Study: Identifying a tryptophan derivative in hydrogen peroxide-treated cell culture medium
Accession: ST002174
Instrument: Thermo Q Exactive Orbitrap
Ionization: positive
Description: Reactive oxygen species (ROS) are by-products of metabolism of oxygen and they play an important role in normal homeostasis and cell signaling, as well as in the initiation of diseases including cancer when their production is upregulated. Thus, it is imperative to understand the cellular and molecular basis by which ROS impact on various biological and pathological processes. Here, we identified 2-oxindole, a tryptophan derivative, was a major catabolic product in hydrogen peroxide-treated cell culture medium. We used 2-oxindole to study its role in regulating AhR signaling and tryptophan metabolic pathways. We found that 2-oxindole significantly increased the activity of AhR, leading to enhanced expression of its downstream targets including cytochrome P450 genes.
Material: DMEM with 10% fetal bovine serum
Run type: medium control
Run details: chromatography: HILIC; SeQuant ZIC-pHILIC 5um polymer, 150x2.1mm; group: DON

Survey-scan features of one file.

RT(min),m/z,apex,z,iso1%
4.74,107.071,5.7e4,-,-
4.74,193.118,4.5e4,-,-
4.74,124.096,3.2e4,-,-
4.74,246.169,3.0e4,-,-
4.74,189.131,3.0e4,-,-
4.74,190.143,2.9e4,-,-
4.74,259.107,2.9e4,-,-
4.74,212.032,2.8e4,-,-
4.74,126.055,2.6e4,-,-
4.76,123.031,2.7e5,-,-
4.78,120.066,1.2e5,-,-
4.78,166.050,6.2e4,-,-
4.80,167.132,1.6e5,1,8
4.82,87.056,1.8e5,-,-
4.82,128.082,1.8e5,-,-
4.82,136.087,1.8e5,-,-
4.82,139.098,1.8e5,-,-
4.82,168.123,1.7e5,-,-
4.82,85.077,1.7e5,-,-
4.82,117.066,1.5e5,-,-
4.82,103.087,1.4e5,1,10
4.82,154.097,1.4e5,-,-
4.82,239.148,1.1e5,-,-
4.82,152.081,8.9e4,-,-
4.82,114.066,8.2e4,-,-
4.82,163.097,7.7e4,-,-
4.82,75.056,6.8e4,-,-
4.82,138.066,6.7e4,-,-
4.82,181.107,6.6e4,-,-
4.82,100.051,5.8e4,-,-
4.82,145.097,5.4e4,-,-
4.82,233.185,4.8e4,-,-
4.82,156.076,4.8e4,-,-
4.82,99.092,4.1e4,-,-
4.82,217.118,4.0e4,-,-
4.82,150.102,3.9e4,-,-
4.82,74.109,3.2e4,-,-
4.82,103.047,2.6e4,-,-
4.82,322.185,2.5e4,-,-
4.87,142.122,9.2e4,-,-
4.89,167.054,1.3e5,-,-
4.89,280.274,1.2e5,1,19
4.89,157.133,2.7e4,-,-
4.92,138.055,8.3e4,-,-
4.92,210.109,6.6e4,-,-
4.92,107.086,3.1e4,-,-
4.94,148.042,1.5e5,-,-
4.94,144.065,1.4e5,-,-
4.94,197.103,8.2e4,-,-
4.94,162.089,7.7e4,-,-
4.94,112.076,4.1e4,-,-
4.94,152.049,3.0e4,-,-
4.96,263.138,3.2e4,-,-
4.96,265.091,2.7e4,-,-
5.00,148.129,2.5e4,-,-
5.05,182.030,3.0e5,-,-
5.05,270.154,1.3e5,1,11
5.05,253.127,9.1e4,-,-
5.09,110.072,2.8e5,-,-
5.09,137.082,2.4e5,-,-
5.09,131.082,2.1e5,-,-
5.09,87.056,2.1e5,-,-
5.09,89.071,1.8e5,-,-
5.09,113.071,1.7e5,-,-
5.09,85.077,1.7e5,-,-
5.09,103.087,1.6e5,-,-
5.09,128.082,1.5e5,-,-
5.09,168.123,1.5e5,-,-
5.09,170.092,1.5e5,-,-
5.09,117.066,1.3e5,-,-
5.09,212.149,1.1e5,-,-
5.09,136.087,1.1e5,-,-
5.09,239.148,1.0e5,-,-
5.09,154.097,8.6e4,-,-
5.09,114.067,7.9e4,-,-
5.09,123.067,7.7e4,-,-
5.09,152.082,7.7e4,-,-
5.09,256.174,7.7e4,-,-
5.09,139.098,7.5e4,-,-
5.09,179.092,6.3e4,-,-
5.09,115.087,6.0e4,-,-
5.09,100.051,5.3e4,-,-
5.09,108.056,5.3e4,-,-
5.09,163.098,5.2e4,-,-
5.09,164.093,4.7e4,-,-
5.09,145.097,4.5e4,-,-
5.09,142.097,4.1e4,-,-
5.09,156.076,3.9e4,-,-
5.09,149.082,3.9e4,-,-
5.09,126.103,3.5e4,-,-
5.09,96.056,2.9e4,-,-
5.09,74.085,2.8e4,-,-
5.09,130.059,2.6e4,-,-
5.09,144.950,2.5e4,-,-
5.11,324.001,3.6e4,-,-
5.16,233.149,9.2e4,-,-
5.16,204.086,4.6e4,-,-
5.18,121.040,2.6e5,1,4
5.18,73.077,1.5e5,-,-
5.18,102.092,9.3e4,-,-
